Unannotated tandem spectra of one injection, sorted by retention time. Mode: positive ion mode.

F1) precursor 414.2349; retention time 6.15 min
| m/z | rel. int. |
|---|---|
| 100.103 | 5 |
| 165.022 | 5 |
| 179.075 | 5 |
| 212.081 | 5 |
| 218.193 | 5 |
| 225.274 | 6 |
| 229.039 | 12 |
| 237.180 | 5 |
| 259.007 | 5 |
| 281.041 | 9 |
| 282.202 | 6 |
| 283.257 | 6 |
| 293.290 | 9 |
| 295.304 | 12 |
| 301.186 | 6 |
| 328.324 | 4 |
| 330.204 | 6 |
| 337.065 | 6 |
| 340.278 | 10 |
| 351.252 | 6 |
| 353.381 | 5 |
| 354.356 | 7 |
| 355.325 | 9 |
| 356.298 | 63 |
| 357.371 | 15 |
| 361.389 | 6 |
| 368.383 | 4 |
| 369.301 | 8 |
| 378.419 | 8 |
| 379.281 | 11 |
| 382.290 | 9 |
| 384.272 | 13 |
| 396.233 | 69 |
| 397.276 | 100 |
| 398.043 | 5 |
| 405.330 | 7 |

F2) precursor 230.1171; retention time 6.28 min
| m/z | rel. int. |
|---|---|
| 83.093 | 4 |
| 88.021 | 5 |
| 95.103 | 3 |
| 97.114 | 5 |
| 110.010 | 3 |
| 111.149 | 5 |
| 116.054 | 5 |
| 121.029 | 4 |
| 123.994 | 3 |
| 125.007 | 3 |
| 137.043 | 2 |
| 140.180 | 2 |
| 143.100 | 7 |
| 144.167 | 1 |
| 147.121 | 4 |
| 155.136 | 2 |
| 156.101 | 2 |
| 167.097 | 2 |
| 169.191 | 2 |
| 170.095 | 5 |
| 173.114 | 5 |
| 174.224 | 6 |
| 175.215 | 5 |
| 184.185 | 6 |
| 185.025 | 3 |
| 186.190 | 10 |
| 187.209 | 8 |
| 189.974 | 2 |
| 193.154 | 7 |
| 194.134 | 5 |
| 195.196 | 45 |
| 198.108 | 5 |
| 202.233 | 25 |
| 212.194 | 100 |
| 213.232 | 77 |
| 215.185 | 4 |

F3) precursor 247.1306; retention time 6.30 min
| m/z | rel. int. |
|---|---|
| 113.154 | 2 |
| 121.066 | 1 |
| 123.084 | 1 |
| 124.052 | 7 |
| 125.075 | 11 |
| 135.012 | 9 |
| 141.186 | 2 |
| 147.133 | 3 |
| 148.957 | 37 |
| 151.037 | 7 |
| 158.919 | 1 |
| 161.202 | 1 |
| 162.983 | 7 |
| 173.111 | 8 |
| 175.086 | 3 |
| 177.115 | 3 |
| 185.226 | 3 |
| 187.201 | 8 |
| 189.071 | 10 |
| 190.979 | 7 |
| 201.054 | 29 |
| 202.228 | 1 |
| 203.097 | 8 |
| 205.119 | 21 |
| 218.250 | 1 |
| 219.081 | 100 |
| 229.096 | 79 |
| 230.051 | 6 |

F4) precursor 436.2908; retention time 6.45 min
| m/z | rel. int. |
|---|---|
| 128.999 | 2 |
| 141.978 | 2 |
| 160.166 | 3 |
| 183.201 | 2 |
| 195.030 | 2 |
| 209.035 | 7 |
| 231.202 | 2 |
| 276.211 | 2 |
| 277.237 | 2 |
| 306.214 | 3 |
| 319.085 | 2 |
| 320.380 | 2 |
| 333.270 | 2 |
| 335.198 | 3 |
| 336.228 | 2 |
| 355.195 | 2 |
| 357.417 | 2 |
| 358.336 | 3 |
| 360.384 | 2 |
| 373.401 | 31 |
| 376.232 | 6 |
| 377.163 | 10 |
| 378.246 | 33 |
| 379.320 | 3 |
| 390.336 | 4 |
| 391.271 | 14 |
| 392.294 | 7 |
| 394.289 | 2 |
| 395.781 | 2 |
| 400.451 | 7 |
| 401.309 | 4 |
| 404.432 | 3 |
| 406.263 | 6 |
| 408.365 | 2 |
| 418.302 | 100 |
| 419.280 | 75 |

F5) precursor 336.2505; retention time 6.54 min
| m/z | rel. int. |
|---|---|
| 83.087 | 3 |
| 139.099 | 1 |
| 141.038 | 5 |
| 154.067 | 2 |
| 158.098 | 2 |
| 162.935 | 4 |
| 169.174 | 2 |
| 171.224 | 1 |
| 174.983 | 2 |
| 179.126 | 2 |
| 180.145 | 2 |
| 181.175 | 2 |
| 188.207 | 3 |
| 220.191 | 2 |
| 222.215 | 3 |
| 227.183 | 2 |
| 234.181 | 3 |
| 247.209 | 3 |
| 252.088 | 41 |
| 256.229 | 2 |
| 264.206 | 3 |
| 269.121 | 1 |
| 272.276 | 2 |
| 276.212 | 2 |
| 277.101 | 5 |
| 278.276 | 6 |
| 280.164 | 5 |
| 281.246 | 2 |
| 298.306 | 1 |
| 300.250 | 8 |
| 301.335 | 2 |
| 306.354 | 4 |
| 308.146 | 14 |
| 309.128 | 8 |
| 318.199 | 100 |
| 319.271 | 11 |

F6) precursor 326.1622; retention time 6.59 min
| m/z | rel. int. |
|---|---|
| 121.067 | 3 |
| 127.138 | 4 |
| 140.129 | 7 |
| 149.076 | 5 |
| 170.155 | 6 |
| 186.115 | 4 |
| 187.062 | 4 |
| 207.233 | 4 |
| 211.122 | 3 |
| 219.125 | 55 |
| 222.129 | 12 |
| 225.277 | 14 |
| 237.260 | 3 |
| 239.193 | 14 |
| 240.244 | 4 |
| 243.098 | 33 |
| 244.138 | 4 |
| 252.278 | 9 |
| 253.284 | 5 |
| 263.271 | 5 |
| 266.248 | 7 |
| 267.268 | 8 |
| 268.226 | 5 |
| 270.187 | 5 |
| 279.295 | 5 |
| 280.235 | 6 |
| 281.312 | 10 |
| 290.339 | 13 |
| 291.280 | 13 |
| 293.366 | 9 |
| 294.300 | 9 |
| 298.284 | 19 |
| 307.274 | 22 |
| 308.258 | 100 |
| 309.231 | 50 |
| 311.374 | 4 |

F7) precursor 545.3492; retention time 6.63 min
| m/z | rel. int. |
|---|---|
| 179.171 | 20 |
| 195.100 | 24 |
| 196.945 | 17 |
| 237.159 | 29 |
| 239.119 | 16 |
| 281.212 | 12 |
| 295.088 | 53 |
| 297.265 | 14 |
| 311.220 | 29 |
| 313.241 | 31 |
| 339.307 | 38 |
| 353.282 | 100 |
| 355.242 | 23 |
| 357.260 | 12 |
| 369.333 | 43 |
| 392.372 | 13 |
| 413.376 | 63 |
| 414.492 | 17 |
| 423.055 | 12 |
| 425.200 | 21 |
| 429.249 | 43 |
| 451.401 | 14 |
| 455.267 | 24 |
| 463.276 | 16 |
| 467.438 | 21 |
| 468.193 | 13 |
| 469.485 | 51 |
| 471.364 | 54 |
| 485.484 | 76 |
| 487.472 | 31 |
| 501.178 | 25 |
| 515.370 | 18 |
| 517.490 | 17 |
| 526.754 | 24 |
| 527.453 | 69 |
| 528.403 | 38 |

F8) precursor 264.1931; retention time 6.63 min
| m/z | rel. int. |
|---|---|
| 113.060 | 1 |
| 149.060 | 8 |
| 150.063 | 5 |
| 165.070 | 1 |
| 175.112 | 1 |
| 183.081 | 3 |
| 184.084 | 1 |
| 189.091 | 3 |
| 189.128 | 1 |
| 190.084 | 2 |
| 190.097 | 1 |
| 190.131 | 1 |
| 201.128 | 2 |
| 202.132 | 1 |
| 203.107 | 1 |
| 217.123 | 2 |
| 217.159 | 1 |
| 227.144 | 1 |
| 232.134 | 2 |
| 236.138 | 1 |
| 245.154 | 2 |
| 246.160 | 1 |
| 246.186 | 2 |
| 247.170 | 1 |
| 264.194 | 100 |

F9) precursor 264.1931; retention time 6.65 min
| m/z | rel. int. |
|---|---|
| 69.084 | 3 |
| 100.074 | 5 |
| 113.089 | 4 |
| 135.074 | 4 |
| 140.077 | 3 |
| 142.097 | 6 |
| 149.055 | 30 |
| 150.072 | 30 |
| 150.991 | 6 |
| 166.089 | 4 |
| 175.086 | 4 |
| 177.119 | 10 |
| 178.123 | 10 |
| 189.131 | 13 |
| 190.095 | 17 |
| 201.115 | 9 |
| 203.191 | 11 |
| 204.189 | 7 |
| 206.168 | 6 |
| 207.131 | 4 |
| 208.161 | 4 |
| 217.215 | 10 |
| 218.122 | 23 |
| 219.220 | 8 |
| 221.162 | 3 |
| 223.071 | 3 |
| 227.209 | 4 |
| 228.183 | 8 |
| 229.140 | 7 |
| 232.076 | 48 |
| 235.167 | 13 |
| 236.075 | 30 |
| 237.157 | 5 |
| 245.266 | 40 |
| 246.125 | 100 |
| 247.146 | 82 |

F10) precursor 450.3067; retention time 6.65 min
| m/z | rel. int. |
|---|---|
| 117.010 | 3 |
| 128.954 | 6 |
| 152.051 | 3 |
| 165.031 | 18 |
| 172.834 | 3 |
| 231.077 | 7 |
| 245.184 | 3 |
| 251.120 | 3 |
| 275.069 | 4 |
| 279.160 | 5 |
| 292.203 | 11 |
| 293.205 | 5 |
| 321.027 | 10 |
| 327.230 | 3 |
| 331.130 | 100 |
| 338.151 | 3 |
| 339.041 | 10 |
| 369.184 | 6 |
| 377.092 | 37 |
| 387.193 | 49 |
| 388.259 | 57 |
| 391.246 | 5 |
| 395.102 | 86 |
| 433.153 | 51 |

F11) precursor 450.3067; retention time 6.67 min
| m/z | rel. int. |
|---|---|
| 99.013 | 2 |
| 121.069 | 3 |
| 122.968 | 4 |
| 157.095 | 3 |
| 165.040 | 3 |
| 212.977 | 6 |
| 215.045 | 15 |
| 253.199 | 5 |
| 261.197 | 3 |
| 281.284 | 3 |
| 331.151 | 3 |
| 335.367 | 4 |
| 339.209 | 5 |
| 357.208 | 5 |
| 363.187 | 10 |
| 364.392 | 3 |
| 366.236 | 3 |
| 373.403 | 5 |
| 375.219 | 49 |
| 377.290 | 9 |
| 378.459 | 3 |
| 387.191 | 43 |
| 388.247 | 89 |
| 390.703 | 3 |
| 391.354 | 12 |
| 392.268 | 7 |
| 393.356 | 46 |
| 394.189 | 6 |
| 395.094 | 100 |
| 396.176 | 7 |
| 405.318 | 3 |
| 406.181 | 16 |
| 433.260 | 58 |
| 434.250 | 33 |
| 435.145 | 5 |
| 442.278 | 3 |

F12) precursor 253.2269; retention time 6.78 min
| m/z | rel. int. |
|---|---|
| 59.081 | 3 |
| 95.069 | 3 |
| 100.135 | 5 |
| 111.087 | 2 |
| 115.025 | 2 |
| 123.096 | 3 |
| 131.033 | 2 |
| 133.056 | 3 |
| 137.104 | 4 |
| 138.128 | 4 |
| 139.080 | 2 |
| 141.066 | 2 |
| 147.051 | 3 |
| 151.049 | 3 |
| 153.155 | 2 |
| 163.122 | 5 |
| 167.044 | 3 |
| 169.056 | 4 |
| 171.109 | 4 |
| 175.088 | 6 |
| 177.072 | 6 |
| 179.107 | 3 |
| 183.108 | 2 |
| 189.159 | 5 |
| 191.092 | 2 |
| 193.119 | 10 |
| 195.042 | 14 |
| 196.103 | 5 |
| 197.027 | 12 |
| 207.062 | 10 |
| 209.127 | 3 |
| 211.027 | 13 |
| 217.120 | 22 |
| 225.123 | 26 |
| 235.119 | 100 |
| 236.238 | 10 |

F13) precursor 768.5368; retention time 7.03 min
| m/z | rel. int. |
|---|---|
| 246.295 | 10 |
| 334.334 | 6 |
| 392.417 | 11 |
| 393.361 | 100 |
| 403.407 | 7 |
| 463.428 | 29 |
| 465.363 | 95 |
| 477.360 | 7 |
| 485.359 | 35 |
| 487.460 | 9 |
| 531.429 | 13 |
| 577.234 | 7 |
| 583.822 | 13 |
| 612.393 | 13 |
| 615.518 | 9 |
| 626.503 | 8 |
| 627.699 | 16 |
| 628.552 | 7 |
| 648.862 | 8 |
| 670.541 | 76 |
| 681.427 | 7 |
| 683.207 | 14 |
| 684.108 | 11 |
| 697.511 | 18 |
| 708.416 | 25 |
| 709.495 | 13 |
| 715.545 | 12 |
| 724.326 | 6 |
| 725.409 | 23 |
| 732.669 | 6 |
| 733.496 | 17 |
| 738.291 | 7 |
| 747.372 | 9 |
| 750.675 | 20 |
| 751.498 | 16 |
| 756.351 | 11 |

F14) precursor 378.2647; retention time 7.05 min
| m/z | rel. int. |
|---|---|
| 209.118 | 8 |
| 210.132 | 10 |
| 276.229 | 3 |
| 293.245 | 40 |
| 294.218 | 100 |
| 295.195 | 6 |
| 302.224 | 14 |
| 303.227 | 57 |
| 304.236 | 4 |
| 359.298 | 82 |
| 360.305 | 6 |

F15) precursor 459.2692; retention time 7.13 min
| m/z | rel. int. |
|---|---|
| 211.260 | 3 |
| 237.199 | 3 |
| 265.134 | 3 |
| 278.103 | 3 |
| 287.188 | 2 |
| 295.265 | 3 |
| 309.291 | 50 |
| 310.274 | 13 |
| 311.241 | 4 |
| 320.729 | 3 |
| 329.310 | 7 |
| 339.258 | 5 |
| 341.014 | 3 |
| 346.290 | 3 |
| 357.380 | 4 |
| 360.336 | 11 |
| 361.343 | 3 |
| 373.337 | 8 |
| 374.184 | 9 |
| 376.440 | 7 |
| 377.393 | 14 |
| 383.266 | 5 |
| 388.132 | 4 |
| 395.461 | 3 |
| 400.328 | 9 |
| 401.374 | 6 |
| 403.291 | 100 |
| 407.430 | 3 |
| 413.312 | 4 |
| 414.863 | 5 |
| 418.194 | 3 |
| 423.305 | 4 |
| 436.224 | 2 |
| 440.446 | 10 |
| 441.358 | 27 |
| 442.348 | 13 |

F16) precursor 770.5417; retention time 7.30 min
| m/z | rel. int. |
|---|---|
| 284.349 | 22 |
| 393.335 | 24 |
| 394.363 | 44 |
| 395.313 | 41 |
| 408.196 | 48 |
| 411.153 | 17 |
| 438.253 | 24 |
| 459.224 | 51 |
| 465.322 | 29 |
| 466.345 | 54 |
| 485.212 | 43 |
| 486.221 | 46 |
| 487.215 | 19 |
| 537.943 | 15 |
| 541.372 | 22 |
| 550.791 | 13 |
| 563.795 | 14 |
| 609.415 | 16 |
| 626.328 | 13 |
| 650.463 | 18 |
| 653.261 | 18 |
| 668.234 | 15 |
| 669.267 | 16 |
| 673.248 | 28 |
| 683.627 | 50 |
| 685.335 | 26 |
| 689.886 | 15 |
| 708.867 | 19 |
| 710.222 | 59 |
| 711.419 | 14 |
| 725.737 | 22 |
| 731.206 | 13 |
| 735.194 | 19 |
| 745.159 | 15 |
| 752.469 | 73 |
| 753.521 | 100 |

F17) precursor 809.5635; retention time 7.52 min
| m/z | rel. int. |
|---|---|
| 207.964 | 7 |
| 265.109 | 6 |
| 336.365 | 5 |
| 376.356 | 4 |
| 432.458 | 6 |
| 433.271 | 14 |
| 434.193 | 100 |
| 457.448 | 6 |
| 476.237 | 4 |
| 498.919 | 4 |
| 504.538 | 4 |
| 531.642 | 4 |
| 537.014 | 5 |
| 593.177 | 8 |
| 609.218 | 6 |
| 625.616 | 13 |
| 641.434 | 4 |
| 660.639 | 6 |
| 694.432 | 5 |
| 696.344 | 6 |
| 704.819 | 4 |
| 712.707 | 20 |
| 722.755 | 8 |
| 723.654 | 15 |
| 724.800 | 18 |
| 728.405 | 6 |
| 733.067 | 4 |
| 749.531 | 8 |
| 750.564 | 10 |
| 765.241 | 6 |
| 766.380 | 7 |
| 770.121 | 4 |
| 778.790 | 13 |
| 791.184 | 10 |
| 792.150 | 26 |
| 793.091 | 18 |

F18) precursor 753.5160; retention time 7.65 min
| m/z | rel. int. |
|---|---|
| 99.897 | 2 |
| 133.858 | 1 |
| 177.174 | 2 |
| 376.260 | 56 |
| 377.263 | 100 |
| 378.266 | 51 |
| 644.132 | 1 |
| 666.879 | 1 |

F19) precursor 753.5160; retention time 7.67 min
| m/z | rel. int. |
|---|---|
| 376.284 | 54 |
| 377.281 | 100 |
| 378.261 | 62 |

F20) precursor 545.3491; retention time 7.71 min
| m/z | rel. int. |
|---|---|
| 138.142 | 5 |
| 168.169 | 6 |
| 169.142 | 12 |
| 170.130 | 76 |
| 205.187 | 6 |
| 217.114 | 6 |
| 224.155 | 6 |
| 253.107 | 5 |
| 297.238 | 5 |
| 327.255 | 5 |
| 337.280 | 6 |
| 341.352 | 5 |
| 371.328 | 5 |
| 376.256 | 100 |
| 377.363 | 9 |
| 385.225 | 5 |
| 389.362 | 5 |
| 391.257 | 5 |
| 397.263 | 5 |
| 401.291 | 6 |
| 413.370 | 5 |
| 425.206 | 5 |
| 443.416 | 8 |
| 461.051 | 8 |
| 469.658 | 8 |
| 471.499 | 9 |
| 483.994 | 7 |
| 485.397 | 24 |
| 487.436 | 15 |
| 488.275 | 7 |
| 500.455 | 6 |
| 501.561 | 13 |
| 522.638 | 8 |
| 523.953 | 6 |
| 526.746 | 14 |
| 527.451 | 23 |

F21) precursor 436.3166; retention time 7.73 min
| m/z | rel. int. |
|---|---|
| 141.043 | 2 |
| 209.135 | 2 |
| 236.111 | 1 |
| 253.715 | 2 |
| 263.320 | 3 |
| 274.305 | 3 |
| 281.252 | 1 |
| 317.336 | 1 |
| 322.075 | 1 |
| 333.113 | 2 |
| 335.332 | 1 |
| 348.804 | 1 |
| 349.415 | 2 |
| 355.226 | 2 |
| 358.381 | 1 |
| 373.662 | 2 |
| 376.334 | 74 |
| 377.347 | 100 |
| 378.321 | 17 |
| 379.420 | 2 |
| 380.327 | 4 |
| 392.320 | 3 |
| 395.233 | 2 |
| 400.363 | 4 |
| 404.296 | 1 |
| 417.328 | 1 |
| 418.387 | 10 |
| 419.331 | 16 |
| 419.940 | 2 |
| 421.109 | 1 |

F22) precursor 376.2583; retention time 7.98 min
| m/z | rel. int. |
|---|---|
| 209.053 | 11 |
| 209.951 | 1 |
| 275.172 | 3 |
| 292.224 | 7 |
| 293.165 | 100 |
| 294.055 | 2 |
| 302.179 | 51 |
| 319.003 | 2 |
| 320.210 | 2 |
| 358.253 | 71 |
| 359.219 | 2 |

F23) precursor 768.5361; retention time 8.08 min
| m/z | rel. int. |
|---|---|
| 177.006 | 5 |
| 223.178 | 4 |
| 309.187 | 8 |
| 376.373 | 95 |
| 393.265 | 63 |
| 398.424 | 3 |
| 465.326 | 3 |
| 485.329 | 3 |
| 541.188 | 5 |
| 545.611 | 4 |
| 547.455 | 4 |
| 630.240 | 6 |
| 644.339 | 3 |
| 652.178 | 5 |
| 667.407 | 5 |
| 669.443 | 2 |
| 670.676 | 2 |
| 684.394 | 6 |
| 691.977 | 2 |
| 724.211 | 2 |
| 725.261 | 3 |
| 750.342 | 15 |
| 751.579 | 100 |
| 752.395 | 5 |

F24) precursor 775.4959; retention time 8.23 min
| m/z | rel. int. |
|---|---|
| 398.242 | 60 |
| 399.245 | 100 |
| 400.247 | 59 |

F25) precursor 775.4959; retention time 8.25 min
| m/z | rel. int. |
|---|---|
| 398.278 | 60 |
| 399.277 | 100 |
| 400.256 | 59 |

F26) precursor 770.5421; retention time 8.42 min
| m/z | rel. int. |
|---|---|
| 301.228 | 7 |
| 371.187 | 4 |
| 393.448 | 5 |
| 395.354 | 5 |
| 398.205 | 6 |
| 441.343 | 5 |
| 454.317 | 10 |
| 464.313 | 4 |
| 465.292 | 8 |
| 467.354 | 10 |
| 486.376 | 12 |
| 487.310 | 9 |
| 496.660 | 4 |
| 505.356 | 4 |
| 531.332 | 5 |
| 532.467 | 7 |
| 627.735 | 4 |
| 629.647 | 4 |
| 655.323 | 10 |
| 668.511 | 8 |
| 673.516 | 9 |
| 685.163 | 15 |
| 686.143 | 12 |
| 689.276 | 8 |
| 710.245 | 10 |
| 711.456 | 8 |
| 713.242 | 7 |
| 724.789 | 6 |
| 726.216 | 7 |
| 734.670 | 5 |
| 735.525 | 6 |
| 740.681 | 6 |
| 750.587 | 8 |
| 752.174 | 25 |
| 753.440 | 23 |
| 770.533 | 100 |

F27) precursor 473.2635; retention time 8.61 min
| m/z | rel. int. |
|---|---|
| 113.057 | 4 |
| 139.065 | 5 |
| 145.930 | 4 |
| 225.214 | 4 |
| 244.151 | 4 |
| 255.129 | 5 |
| 267.196 | 10 |
| 279.204 | 7 |
| 287.154 | 4 |
| 291.180 | 5 |
| 304.267 | 4 |
| 313.215 | 4 |
| 333.220 | 5 |
| 351.250 | 5 |
| 370.229 | 5 |
| 371.241 | 9 |
| 374.227 | 100 |
| 376.395 | 6 |
| 383.301 | 5 |
| 385.170 | 4 |
| 387.216 | 4 |
| 388.273 | 8 |
| 389.118 | 4 |
| 405.176 | 4 |
| 411.360 | 4 |
| 413.055 | 14 |
| 414.325 | 9 |
| 415.312 | 9 |
| 417.258 | 18 |
| 424.385 | 7 |
| 425.503 | 6 |
| 427.433 | 5 |
| 428.753 | 9 |
| 437.222 | 14 |
| 455.306 | 53 |
| 456.272 | 55 |

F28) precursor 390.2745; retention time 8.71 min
| m/z | rel. int. |
|---|---|
| 175.018 | 4 |
| 178.079 | 2 |
| 209.167 | 5 |
| 210.133 | 2 |
| 223.156 | 2 |
| 233.084 | 3 |
| 250.120 | 2 |
| 253.226 | 3 |
| 281.176 | 3 |
| 289.285 | 3 |
| 291.286 | 3 |
| 292.297 | 8 |
| 293.153 | 33 |
| 294.233 | 3 |
| 300.289 | 3 |
| 302.192 | 15 |
| 305.120 | 3 |
| 306.197 | 13 |
| 307.253 | 38 |
| 308.185 | 11 |
| 312.359 | 5 |
| 313.209 | 2 |
| 316.293 | 26 |
| 318.227 | 3 |
| 330.255 | 13 |
| 331.234 | 3 |
| 332.114 | 10 |
| 333.211 | 4 |
| 334.246 | 12 |
| 335.168 | 2 |
| 343.248 | 4 |
| 344.296 | 7 |
| 346.185 | 4 |
| 354.119 | 5 |
| 372.293 | 100 |
| 373.445 | 20 |

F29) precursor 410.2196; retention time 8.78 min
| m/z | rel. int. |
|---|---|
| 123.066 | 6 |
| 138.040 | 18 |
| 156.058 | 45 |
| 237.223 | 7 |
| 243.127 | 8 |
| 251.194 | 7 |
| 254.160 | 32 |
| 255.216 | 15 |
| 280.276 | 15 |
| 287.267 | 8 |
| 293.303 | 7 |
| 309.199 | 8 |
| 310.242 | 11 |
| 311.188 | 8 |
| 320.301 | 14 |
| 326.247 | 19 |
| 327.195 | 68 |
| 328.269 | 6 |
| 335.383 | 8 |
| 336.218 | 67 |
| 337.311 | 12 |
| 349.327 | 11 |
| 350.272 | 18 |
| 351.262 | 9 |
| 352.356 | 10 |
| 357.401 | 9 |
| 359.329 | 7 |
| 365.386 | 7 |
| 374.268 | 25 |
| 375.409 | 10 |
| 376.379 | 20 |
| 377.433 | 9 |
| 391.368 | 38 |
| 392.299 | 100 |
| 393.336 | 50 |
| 395.376 | 17 |

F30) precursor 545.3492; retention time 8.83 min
| m/z | rel. int. |
|---|---|
| 139.104 | 6 |
| 153.133 | 7 |
| 170.090 | 9 |
| 181.115 | 20 |
| 193.156 | 6 |
| 197.189 | 5 |
| 224.008 | 6 |
| 289.163 | 6 |
| 297.315 | 12 |
| 309.890 | 8 |
| 313.269 | 13 |
| 321.210 | 6 |
| 363.194 | 9 |
| 377.417 | 9 |
| 383.722 | 6 |
| 413.414 | 16 |
| 425.326 | 13 |
| 431.499 | 10 |
| 433.325 | 8 |
| 451.373 | 9 |
| 463.270 | 8 |
| 469.414 | 29 |
| 471.503 | 16 |
| 481.415 | 6 |
| 483.382 | 8 |
| 485.511 | 100 |
| 487.400 | 34 |
| 501.223 | 14 |
| 503.263 | 15 |
| 510.523 | 7 |
| 514.813 | 9 |
| 519.110 | 6 |
| 526.932 | 25 |
| 527.571 | 52 |
| 528.489 | 22 |
| 530.457 | 7 |

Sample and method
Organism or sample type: Homo sapiens
MS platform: LTQ Orbitrap Velos
Preparation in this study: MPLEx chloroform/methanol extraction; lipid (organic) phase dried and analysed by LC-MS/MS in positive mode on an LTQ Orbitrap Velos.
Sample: material: Calu-3 2B4 cells; method: lipidomics, positive mode; time: 12 hours; treatment: MERS-CoV delta16 mutant infection
Title: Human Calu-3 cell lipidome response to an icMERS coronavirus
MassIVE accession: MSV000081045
